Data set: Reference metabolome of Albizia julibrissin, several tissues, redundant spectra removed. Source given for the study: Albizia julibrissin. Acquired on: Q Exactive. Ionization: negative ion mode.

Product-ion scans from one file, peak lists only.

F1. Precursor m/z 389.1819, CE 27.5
59.013 : 100.0
71.013 : 13.6
73.028 : 6.0
83.012 : 3.5
85.028 : 8.1
89.024 : 2.0
99.008 : 2.0
101.023 : 17.3
113.023 : 5.6
125.024 : 2.1
161.045 : 7.4
185.118 : 3.3
313.120 : 2.1
329.161 : 4.0
347.171 : 16.9
389.179 : 2.7

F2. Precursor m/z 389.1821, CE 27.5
59.013 : 100.0
71.013 : 13.9
73.028 : 5.6
83.013 : 4.4
85.028 : 8.2
89.023 : 2.6
99.008 : 2.6
101.023 : 18.9
113.023 : 5.5
161.045 : 6.4
185.118 : 3.4
313.121 : 2.0
329.161 : 4.4
347.171 : 15.5

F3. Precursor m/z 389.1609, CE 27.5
59.013 : 100.0
71.013 : 58.2
73.028 : 27.5
89.023 : 57.8
101.023 : 41.9
119.034 : 21.2
175.039 : 62.6
176.047 : 24.3
180.042 : 29.8
189.055 : 21.3
190.063 : 59.8
191.071 : 41.6
193.050 : 27.8
194.058 : 20.5
205.087 : 47.5
207.066 : 18.1
208.074 : 19.0
389.160 : 81.7

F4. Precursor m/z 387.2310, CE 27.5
59.013 : 100.0
69.972 : 38.8
71.013 : 63.8
89.023 : 47.9
218.243 : 41.5
227.908 : 49.4

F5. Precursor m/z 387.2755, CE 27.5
59.013 : 100.0
159.178 : 37.8
216.026 : 44.7
320.659 : 41.0

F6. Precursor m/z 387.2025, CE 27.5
59.013 : 100.0
71.013 : 76.2
73.028 : 8.1
83.013 : 5.8
85.028 : 25.2
89.023 : 67.3
93.033 : 13.0
99.008 : 6.4
101.023 : 43.2
113.023 : 34.1
119.034 : 27.4
137.023 : 25.3
152.084 : 5.5
161.045 : 13.9
189.128 : 6.5
225.149 : 7.7
249.061 : 5.8
387.203 : 22.3

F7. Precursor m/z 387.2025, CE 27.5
58.005 : 5.5
59.013 : 100.0
71.013 : 72.4
72.992 : 6.1
73.028 : 9.1
83.013 : 5.9
85.028 : 18.9
87.008 : 5.0
89.023 : 65.3
95.013 : 5.0
99.008 : 4.7
101.023 : 47.7
113.023 : 28.0
119.034 : 29.4
161.045 : 7.4
179.034 : 6.8
225.149 : 17.3
387.203 : 65.4

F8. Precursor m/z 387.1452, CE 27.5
97.028 : 12.1
109.028 : 39.7
123.044 : 27.5
125.023 : 25.1
137.023 : 16.2
149.023 : 8.0
151.039 : 14.6
161.060 : 9.6
179.034 : 11.2
187.039 : 8.2
188.048 : 7.0
203.071 : 25.0
205.050 : 17.4
245.082 : 28.7
289.072 : 100.0
290.075 : 8.6
343.119 : 14.8
387.145 : 36.2

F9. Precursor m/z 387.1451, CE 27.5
97.028 : 7.4
109.028 : 26.3
123.044 : 16.4
125.023 : 14.7
137.024 : 7.9
149.024 : 5.1
151.039 : 10.5
161.060 : 6.4
165.019 : 5.7
179.035 : 6.8
187.039 : 5.7
203.071 : 16.1
205.050 : 13.0
245.082 : 21.9
289.072 : 100.0
290.075 : 6.7
343.118 : 14.6
387.145 : 38.9

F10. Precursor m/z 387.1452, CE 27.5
97.028 : 8.5
109.028 : 33.3
123.044 : 22.8
125.023 : 19.1
137.023 : 10.5
139.039 : 5.4
149.024 : 8.0
151.039 : 12.7
161.060 : 8.0
179.034 : 7.6
187.039 : 6.8
203.071 : 17.8
205.050 : 13.1
245.082 : 23.1
289.072 : 100.0
290.076 : 7.3
343.119 : 15.2
387.145 : 35.7

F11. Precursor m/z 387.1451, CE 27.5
97.028 : 10.8
109.028 : 40.7
123.044 : 31.7
125.023 : 22.9
137.023 : 14.5
149.024 : 8.0
151.039 : 15.7
161.060 : 10.6
179.034 : 8.8
187.040 : 7.6
188.047 : 6.6
203.071 : 22.9
205.050 : 18.0
245.082 : 25.2
289.072 : 100.0
290.075 : 7.5
343.119 : 14.4
387.145 : 37.3

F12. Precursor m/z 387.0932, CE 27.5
59.013 : 4.5
71.012 : 4.2
75.007 : 2.2
85.028 : 2.6
93.033 : 43.9
113.023 : 2.5
137.023 : 100.0
138.027 : 3.3
191.056 : 2.2
249.061 : 17.6
387.093 : 2.6

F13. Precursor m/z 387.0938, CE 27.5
59.013 : 44.0
71.013 : 45.6
72.992 : 5.9
73.028 : 5.7
75.007 : 10.5
85.028 : 21.4
87.008 : 8.3
89.023 : 26.8
93.033 : 49.9
99.008 : 9.6
101.023 : 17.4
113.023 : 20.6
119.034 : 6.6
121.029 : 6.7
137.023 : 100.0
191.056 : 21.2
249.061 : 34.7
387.093 : 58.1

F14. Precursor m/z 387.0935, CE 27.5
59.013 : 74.9
71.013 : 58.9
72.992 : 17.5
75.008 : 13.1
85.028 : 33.6
87.008 : 12.9
89.023 : 34.6
93.033 : 71.4
99.008 : 12.4
101.023 : 27.5
113.023 : 33.4
119.034 : 13.9
121.028 : 8.6
137.024 : 100.0
191.056 : 52.7
249.061 : 32.9
267.072 : 8.9
387.093 : 62.3

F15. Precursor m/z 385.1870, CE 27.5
57.033 : 5.9
59.013 : 100.0
71.013 : 37.6
72.992 : 4.2
73.028 : 5.9
83.013 : 4.4
85.028 : 13.9
87.007 : 4.9
89.023 : 20.4
101.023 : 18.3
113.023 : 13.8
119.034 : 8.9
125.023 : 5.9
137.023 : 7.0
161.045 : 4.6
163.112 : 11.1
181.123 : 22.4
205.123 : 11.9

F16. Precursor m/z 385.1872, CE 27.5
59.013 : 100.0
71.013 : 75.6
72.992 : 7.5
83.013 : 6.1
85.028 : 12.6
89.023 : 92.2
95.013 : 5.1
99.044 : 11.0
101.023 : 40.2
113.023 : 28.3
119.034 : 33.2
137.023 : 22.6
143.034 : 5.5
165.019 : 24.1
179.055 : 8.7
205.123 : 66.2
206.127 : 7.4
223.097 : 5.6

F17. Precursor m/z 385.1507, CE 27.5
59.013 : 8.4
71.012 : 8.6
72.992 : 15.8
83.013 : 4.9
99.008 : 12.5
112.987 : 20.3
137.023 : 8.8
142.998 : 32.7
173.008 : 13.4
174.016 : 100.0
175.023 : 6.1
205.123 : 6.5
211.134 : 24.5
223.133 : 30.2
263.129 : 12.6
267.124 : 24.2
307.119 : 12.3
367.140 : 20.9

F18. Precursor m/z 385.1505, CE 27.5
59.012 : 12.0
71.013 : 10.8
72.992 : 21.6
99.007 : 11.5
112.987 : 24.0
125.024 : 9.8
137.023 : 37.6
142.998 : 39.3
165.019 : 21.3
173.008 : 10.5
174.016 : 100.0
205.124 : 8.3
211.134 : 32.3
223.134 : 41.3
263.129 : 10.7
267.124 : 34.1
307.119 : 9.2
367.142 : 14.7

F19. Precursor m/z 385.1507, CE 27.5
59.013 : 9.5
71.013 : 10.5
72.992 : 22.8
99.008 : 16.9
112.987 : 21.0
137.024 : 9.4
142.998 : 31.9
173.008 : 15.7
174.016 : 100.0
175.023 : 8.8
205.123 : 7.8
211.134 : 39.6
223.134 : 44.1
263.127 : 16.8
267.124 : 35.9
307.119 : 8.9
325.129 : 7.2
367.140 : 14.7

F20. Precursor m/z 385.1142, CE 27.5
59.013 : 33.4
69.033 : 6.5
71.013 : 40.2
72.992 : 8.0
75.007 : 26.2
85.028 : 37.1
87.008 : 14.0
89.023 : 14.2
91.054 : 12.0
95.013 : 6.5
99.008 : 14.8
113.023 : 45.3
117.033 : 6.2
135.044 : 13.7
153.091 : 9.2
249.062 : 42.2
267.072 : 100.0
385.114 : 27.7

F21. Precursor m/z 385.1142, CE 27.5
59.013 : 27.7
71.013 : 33.5
72.992 : 6.4
75.007 : 19.8
85.028 : 33.2
87.008 : 11.1
89.023 : 10.3
91.054 : 12.5
95.013 : 7.2
99.008 : 11.6
101.023 : 5.7
113.023 : 36.5
135.044 : 11.6
153.091 : 8.2
249.061 : 42.3
267.072 : 100.0
268.076 : 5.4
385.114 : 32.0

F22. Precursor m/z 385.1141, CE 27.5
55.018 : 3.3
69.033 : 89.0
70.037 : 2.6
79.018 : 2.5
97.028 : 19.0
99.008 : 20.8
141.018 : 16.5
149.023 : 2.1
181.086 : 2.2
185.008 : 100.0
186.012 : 4.3
199.097 : 3.9
223.061 : 10.2
385.114 : 17.6

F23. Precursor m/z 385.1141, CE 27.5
59.012 : 14.0
71.012 : 7.5
72.992 : 12.6
115.003 : 7.5
119.049 : 100.0
163.039 : 82.6
174.016 : 39.8
221.917 : 7.7
285.872 : 8.9
288.704 : 8.2
385.114 : 44.6

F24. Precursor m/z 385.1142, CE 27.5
59.013 : 6.0
71.013 : 5.8
73.028 : 4.1
75.007 : 4.3
83.013 : 4.7
85.028 : 7.5
87.008 : 7.2
113.995 : 3.5
115.003 : 15.8
174.016 : 100.0
175.024 : 10.5
194.058 : 3.3
209.081 : 6.8
223.061 : 4.5
267.087 : 4.4
295.083 : 10.5
325.093 : 15.3
385.114 : 88.0

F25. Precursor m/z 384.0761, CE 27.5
58.995 : 100.0
69.033 : 14.0
99.985 : 12.5
112.003 : 7.8
120.996 : 30.6
134.036 : 31.2
135.044 : 32.0
149.023 : 8.6
149.060 : 26.1
185.009 : 11.7
201.043 : 12.0
203.058 : 12.4
216.066 : 16.9
218.082 : 15.4
223.061 : 9.5
235.030 : 8.2
250.054 : 45.1
262.074 : 15.3

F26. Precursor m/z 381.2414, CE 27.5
59.012 : 73.8
78.958 : 100.0
145.061 : 93.2
152.995 : 94.1
183.178 : 44.1

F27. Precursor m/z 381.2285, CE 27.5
59.012 : 2.8
72.992 : 6.3
75.007 : 7.0
105.018 : 100.0

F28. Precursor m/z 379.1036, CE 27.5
59.013 : 38.4
67.018 : 2.7
71.013 : 4.0
93.033 : 22.0
111.044 : 4.2
119.049 : 4.0
137.023 : 7.6
145.028 : 3.5
155.034 : 5.7
163.039 : 3.0
173.045 : 100.0
174.048 : 3.1
233.066 : 75.1
234.070 : 4.4
319.082 : 2.4

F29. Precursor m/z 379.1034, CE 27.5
59.013 : 73.8
71.012 : 2.2
93.033 : 18.8
111.044 : 4.1
117.033 : 4.1
119.049 : 12.4
137.024 : 9.6
145.029 : 13.7
155.034 : 7.4
163.039 : 12.6
173.045 : 71.7
174.048 : 2.5
191.055 : 3.0
233.066 : 100.0
234.070 : 6.4
319.082 : 15.9

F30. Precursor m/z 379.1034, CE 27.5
59.013 : 100.0
93.033 : 8.2
111.044 : 4.6
117.033 : 2.6
119.049 : 7.7
145.028 : 9.6
155.034 : 3.6
163.039 : 5.4
173.045 : 28.7
233.066 : 71.4
234.070 : 3.4
319.083 : 10.4

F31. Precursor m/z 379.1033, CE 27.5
59.013 : 61.0
93.033 : 6.1
111.044 : 2.9
119.049 : 4.3
145.029 : 5.3
155.034 : 2.9
163.039 : 4.5
173.045 : 32.1
233.066 : 100.0
234.070 : 4.1
319.082 : 12.0

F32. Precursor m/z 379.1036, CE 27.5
59.013 : 32.4
93.033 : 13.1
111.044 : 2.6
119.049 : 2.5
137.024 : 5.3
145.028 : 2.3
155.034 : 5.7
163.039 : 3.0
173.045 : 86.3
174.048 : 2.9
233.066 : 100.0
234.070 : 4.4
319.081 : 4.6

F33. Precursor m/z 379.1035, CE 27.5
59.013 : 59.5
67.017 : 2.9
71.013 : 2.7
93.033 : 35.7
111.044 : 5.4
117.033 : 3.0
119.049 : 16.0
137.023 : 21.5
145.029 : 15.7
155.034 : 8.0
163.039 : 12.4
173.045 : 100.0
174.048 : 3.1
191.056 : 3.3
233.066 : 98.4
234.070 : 5.0
319.082 : 12.5

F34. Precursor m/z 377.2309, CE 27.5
59.013 : 18.5
95.049 : 8.0
113.096 : 3.1
195.139 : 18.8
277.218 : 13.9
278.113 : 5.9
278.221 : 2.1
295.228 : 100.0
296.231 : 10.2
317.210 : 43.1
318.214 : 4.4
361.199 : 4.0

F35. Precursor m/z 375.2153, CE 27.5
59.013 : 41.7
95.049 : 5.1
121.101 : 28.5
159.014 : 2.2
171.102 : 62.2
185.117 : 2.6
217.002 : 4.5
231.212 : 5.9
253.093 : 4.5
275.202 : 100.0
276.205 : 7.6
278.113 : 10.0
293.213 : 74.6
294.215 : 5.6
315.194 : 37.9
316.198 : 3.5
333.194 : 2.2
359.184 : 6.9

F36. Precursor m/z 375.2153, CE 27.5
57.033 : 6.6
59.013 : 36.1
113.096 : 19.2
121.065 : 3.6
167.107 : 2.5
171.102 : 7.6
179.106 : 2.7
195.139 : 3.7
217.002 : 5.1
249.221 : 3.0
272.139 : 2.9
275.202 : 9.5
293.212 : 93.1
294.216 : 11.0
315.194 : 100.0
316.197 : 9.1
333.193 : 2.3
375.213 : 4.6

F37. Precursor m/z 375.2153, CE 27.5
59.013 : 23.1
95.049 : 37.8
99.925 : 4.9
179.144 : 2.1
195.138 : 10.9
223.133 : 10.8
246.124 : 10.6
256.131 : 2.6
275.202 : 5.9
278.114 : 86.7
279.118 : 5.1
293.213 : 100.0
294.216 : 8.6
315.195 : 12.7
338.122 : 6.3
358.123 : 2.4

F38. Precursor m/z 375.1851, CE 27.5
93.000 : 2.0
159.084 : 11.3
161.063 : 4.1
209.012 : 3.2
277.074 : 2.5
289.076 : 2.1
291.091 : 91.2
292.092 : 11.9
309.101 : 2.9
359.154 : 100.0
360.155 : 16.6
375.185 : 5.4

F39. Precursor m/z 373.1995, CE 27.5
59.013 : 12.4
93.033 : 2.8
165.128 : 20.9
244.108 : 4.2
247.206 : 11.8
273.186 : 5.5
291.197 : 100.0
292.200 : 10.0
313.178 : 12.7
373.200 : 8.4

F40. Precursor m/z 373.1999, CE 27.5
57.033 : 2.2
59.013 : 15.2
121.101 : 16.9
125.096 : 4.9
141.127 : 2.3
185.118 : 12.2
197.118 : 3.6
207.099 : 4.4
245.191 : 7.9
291.197 : 73.7
292.200 : 8.2
313.179 : 100.0
314.181 : 10.5

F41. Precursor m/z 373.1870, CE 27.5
59.013 : 100.0
71.013 : 6.8
75.008 : 3.4
85.028 : 5.6
99.008 : 2.2
101.023 : 3.4
113.023 : 5.6
161.045 : 2.6
249.062 : 3.1
249.088 : 3.4
267.072 : 4.5
331.176 : 2.9

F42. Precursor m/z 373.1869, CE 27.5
59.013 : 100.0
71.013 : 6.4
73.028 : 3.3
85.028 : 4.3
87.007 : 3.5
89.023 : 2.0
101.023 : 4.7
105.018 : 2.8
113.023 : 3.6
161.045 : 3.0

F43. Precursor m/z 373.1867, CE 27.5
59.013 : 100.0
71.013 : 8.1
73.028 : 2.1
75.007 : 3.2
85.028 : 4.6
99.008 : 2.1
101.023 : 3.3
113.023 : 6.3
161.045 : 2.3
249.062 : 2.3
249.088 : 3.1
267.072 : 3.3
331.178 : 2.4

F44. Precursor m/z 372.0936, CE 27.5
59.013 : 12.5
68.997 : 2.6
69.033 : 2.2
71.013 : 16.9
72.992 : 3.6
75.008 : 14.2
85.028 : 15.7
87.007 : 5.3
95.013 : 3.7
99.008 : 7.5
113.023 : 17.1
117.018 : 2.8
122.024 : 63.3
175.024 : 2.8
231.051 : 6.2
249.061 : 100.0
250.064 : 4.7
372.093 : 21.4

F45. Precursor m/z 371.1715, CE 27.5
59.013 : 100.0
71.013 : 24.7
72.992 : 4.5
73.028 : 21.0
81.033 : 3.7
83.013 : 8.4
83.049 : 2.8
85.028 : 13.1
99.008 : 2.8
101.023 : 18.9
121.101 : 12.7
127.039 : 4.4
145.050 : 4.1
165.091 : 16.1
167.107 : 2.8
311.150 : 14.9
329.161 : 7.2
371.171 : 28.8

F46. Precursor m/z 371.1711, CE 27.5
59.013 : 100.0
69.033 : 3.7
71.013 : 7.6
73.028 : 2.6
85.028 : 6.6
89.023 : 4.7
101.023 : 3.9
103.039 : 3.2
125.024 : 5.2
135.008 : 3.1
151.003 : 5.0
152.010 : 4.1
163.112 : 5.0
166.026 : 18.6
167.034 : 5.4
207.102 : 14.0
208.000 : 3.4
371.171 : 64.2

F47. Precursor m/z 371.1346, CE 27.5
59.013 : 100.0
71.013 : 3.8
85.028 : 3.2
89.023 : 2.5
101.023 : 2.1
130.086 : 2.7
163.112 : 11.7

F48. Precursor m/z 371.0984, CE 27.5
59.013 : 17.3
71.013 : 16.6
72.992 : 5.9
73.028 : 3.1
75.007 : 18.0
85.028 : 21.7
87.008 : 7.7
89.023 : 5.3
95.012 : 4.9
99.008 : 9.2
103.003 : 3.8
113.023 : 30.3
117.018 : 3.3
121.028 : 100.0
175.024 : 3.6
231.051 : 5.0
249.061 : 26.8
371.098 : 56.8

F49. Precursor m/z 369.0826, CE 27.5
67.018 : 6.4
71.013 : 6.0
85.028 : 10.5
87.008 : 17.6
93.033 : 68.0
108.021 : 6.9
109.028 : 14.2
111.044 : 9.6
119.049 : 5.4
123.044 : 33.0
125.023 : 5.3
133.028 : 15.8
151.039 : 28.9
173.045 : 39.2
177.019 : 10.0
191.055 : 100.0
195.029 : 16.9
369.082 : 21.3

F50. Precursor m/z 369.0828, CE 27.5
59.012 : 5.8
67.018 : 9.9
71.013 : 6.8
85.028 : 9.5
87.008 : 16.9
93.033 : 77.6
108.021 : 6.7
111.044 : 10.0
123.044 : 39.1
133.029 : 20.1
147.044 : 7.1
151.039 : 30.5
165.018 : 11.0
173.045 : 61.0
177.019 : 5.9
191.056 : 100.0
195.029 : 22.8
369.083 : 26.6

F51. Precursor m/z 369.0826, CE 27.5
67.018 : 6.4
71.013 : 6.0
85.028 : 10.5
87.008 : 17.6
93.033 : 68.0
108.021 : 6.9
109.028 : 14.2
111.044 : 9.6
119.049 : 5.4
123.044 : 33.0
125.023 : 5.3
133.028 : 15.8
151.039 : 28.9
173.045 : 39.2
177.019 : 10.0
191.055 : 100.0
195.029 : 16.9
369.082 : 21.3

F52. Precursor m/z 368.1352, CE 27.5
59.013 : 5.4
71.012 : 3.0
89.023 : 2.0
119.049 : 100.0
120.052 : 3.8
130.041 : 2.5
188.071 : 5.2
368.135 : 3.8

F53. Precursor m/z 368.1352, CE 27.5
59.013 : 2.8
119.049 : 100.0
120.053 : 3.8
188.071 : 4.1
368.135 : 7.3

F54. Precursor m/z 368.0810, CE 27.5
105.000 : 69.2
112.003 : 5.1
120.011 : 3.5
134.036 : 6.9
148.052 : 5.7
149.060 : 2.4
160.016 : 2.3
160.052 : 3.5
175.039 : 5.2
192.033 : 2.3
202.050 : 4.9
203.058 : 47.3
218.082 : 100.0
219.085 : 6.7
262.072 : 33.1
296.060 : 30.4
297.062 : 2.5
368.080 : 3.4

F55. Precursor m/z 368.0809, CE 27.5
105.000 : 71.4
112.003 : 10.8
120.011 : 8.8
134.036 : 7.7
148.052 : 5.1
149.060 : 4.6
160.016 : 4.1
160.052 : 2.6
175.040 : 9.2
191.056 : 3.0
192.032 : 3.1
202.051 : 2.4
203.058 : 42.4
204.062 : 2.7
218.082 : 100.0
219.085 : 6.1
262.072 : 27.9
296.059 : 22.7

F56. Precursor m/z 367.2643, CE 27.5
133.065 : 11.4
149.096 : 96.2
150.100 : 4.2
205.159 : 59.7
206.163 : 4.9
295.170 : 3.0
328.169 : 2.6
367.264 : 100.0

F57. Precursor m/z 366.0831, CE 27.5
116.049 : 4.2
160.040 : 100.0
161.043 : 3.8
204.030 : 3.8
366.083 : 11.6

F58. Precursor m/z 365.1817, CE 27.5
59.013 : 100.0
78.958 : 7.5
152.995 : 15.2

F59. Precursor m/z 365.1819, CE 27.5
58.005 : 4.2
59.013 : 100.0
69.033 : 4.8
71.013 : 73.5
72.992 : 6.0
73.028 : 20.2
85.028 : 16.6
89.023 : 77.4
95.013 : 5.0
97.065 : 10.8
101.023 : 43.4
113.023 : 28.2
119.034 : 35.4
143.034 : 7.7
161.045 : 10.5
179.056 : 18.2
203.128 : 48.3
365.182 : 42.1

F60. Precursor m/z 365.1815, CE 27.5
55.018 : 2.7
57.033 : 2.2
59.013 : 100.0
71.013 : 14.7
73.028 : 7.3
83.013 : 4.6
85.028 : 11.1
89.023 : 2.6
99.008 : 2.9
101.023 : 19.2
101.060 : 6.1
113.023 : 6.9
161.045 : 2.9
305.161 : 6.3
347.171 : 6.3
365.182 : 90.7

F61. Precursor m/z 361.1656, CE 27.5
59.012 : 5.2
71.012 : 4.6
93.033 : 5.2
109.028 : 9.6
121.028 : 32.1
122.036 : 20.3
123.045 : 2.9
124.015 : 2.3
135.044 : 3.4
137.023 : 3.7
147.044 : 14.3
154.026 : 3.4
161.060 : 5.4
165.055 : 38.3
179.071 : 14.3
315.123 : 3.0
346.142 : 12.2
361.164 : 100.0

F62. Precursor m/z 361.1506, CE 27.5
58.005 : 4.8
59.013 : 100.0
71.013 : 56.2
72.992 : 5.0
85.028 : 15.0
87.008 : 4.9
89.023 : 49.2
96.959 : 18.3
101.023 : 32.3
113.023 : 21.3
119.034 : 19.9
119.086 : 38.8
163.076 : 16.7
171.117 : 4.9
237.149 : 5.0
281.140 : 7.2
343.140 : 22.5
361.151 : 21.1

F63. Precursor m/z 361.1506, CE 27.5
58.005 : 5.1
59.013 : 100.0
71.013 : 67.0
72.992 : 6.5
73.028 : 5.4
75.007 : 4.2
85.028 : 16.9
87.007 : 3.4
89.023 : 73.8
95.013 : 5.2
101.023 : 35.0
111.044 : 3.5
113.023 : 28.4
119.034 : 31.4
179.056 : 3.7
181.086 : 43.4
199.097 : 4.0
361.151 : 13.5

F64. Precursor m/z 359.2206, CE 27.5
59.013 : 21.4
277.217 : 100.0
278.220 : 7.9
359.220 : 11.6

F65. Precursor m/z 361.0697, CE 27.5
59.012 : 36.1
94.926 : 20.3
119.049 : 100.0
162.197 : 20.8
163.039 : 83.7
236.148 : 18.7

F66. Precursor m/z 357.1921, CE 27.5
59.013 : 100.0
73.028 : 3.2
84.916 : 4.0
100.048 : 3.9
109.029 : 6.8
121.028 : 10.6
151.039 : 5.0
171.101 : 4.5
174.921 : 3.5
198.052 : 3.8
205.072 : 3.6
223.133 : 7.6
225.115 : 3.5
308.328 : 3.2
327.051 : 10.6
342.074 : 8.1
343.943 : 4.4

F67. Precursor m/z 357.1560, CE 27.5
59.013 : 100.0
71.013 : 19.6
72.992 : 2.2
73.028 : 7.9
83.013 : 6.5
85.028 : 12.1
89.023 : 9.9
93.033 : 2.0
101.023 : 12.9
113.023 : 8.9
119.049 : 2.1
121.101 : 9.5
131.034 : 5.3
165.091 : 5.1
180.066 : 5.1
211.134 : 8.1
297.134 : 14.7
357.157 : 8.6

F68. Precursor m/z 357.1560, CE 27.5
59.013 : 100.0
71.013 : 19.6
72.992 : 2.2
73.028 : 7.9
83.013 : 6.5
85.028 : 12.1
89.023 : 9.9
93.033 : 2.0
101.023 : 12.9
113.023 : 8.9
119.049 : 2.1
121.101 : 9.5
131.034 : 5.3
165.091 : 5.1
180.066 : 5.1
211.134 : 8.1
297.134 : 14.7
357.157 : 8.6

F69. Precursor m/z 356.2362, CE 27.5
99.975 : 45.3
121.029 : 100.0
130.101 : 46.3
296.070 : 99.9

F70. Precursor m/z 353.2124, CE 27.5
163.112 : 100.0
164.115 : 6.5
177.091 : 76.6
178.095 : 4.9
353.212 : 99.8

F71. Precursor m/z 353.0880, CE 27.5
85.028 : 7.0
93.034 : 2.7
135.044 : 2.2
161.023 : 2.1
173.045 : 2.0
179.034 : 2.4
191.055 : 100.0
192.059 : 3.9

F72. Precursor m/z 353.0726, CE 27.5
59.013 : 6.1
71.013 : 7.2
72.992 : 3.6
75.007 : 3.9
83.013 : 6.4
85.028 : 17.4
87.007 : 8.6
93.033 : 5.2
95.013 : 3.7
99.007 : 5.0
111.008 : 13.0
113.023 : 16.8
129.018 : 4.3
179.034 : 2.8
191.055 : 100.0
192.058 : 3.5
193.034 : 3.5
335.062 : 13.8

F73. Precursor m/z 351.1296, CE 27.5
59.013 : 10.4
71.013 : 13.3
72.992 : 3.7
75.007 : 13.0
85.028 : 13.8
87.007 : 6.5
89.023 : 2.7
95.013 : 4.2
99.008 : 7.6
101.060 : 100.0
113.023 : 16.4
117.018 : 3.2
146.045 : 3.3
149.023 : 2.3
233.103 : 3.2
249.061 : 14.6
333.120 : 2.2
351.130 : 52.6

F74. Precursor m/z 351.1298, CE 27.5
59.013 : 16.3
71.013 : 14.4
72.992 : 5.5
75.008 : 16.4
85.028 : 18.4
87.007 : 6.5
89.023 : 3.4
95.013 : 4.8
99.008 : 9.0
101.060 : 100.0
113.023 : 23.4
117.018 : 3.4
128.034 : 4.6
146.046 : 7.7
149.024 : 5.7
164.047 : 3.9
249.062 : 5.3
351.130 : 57.6
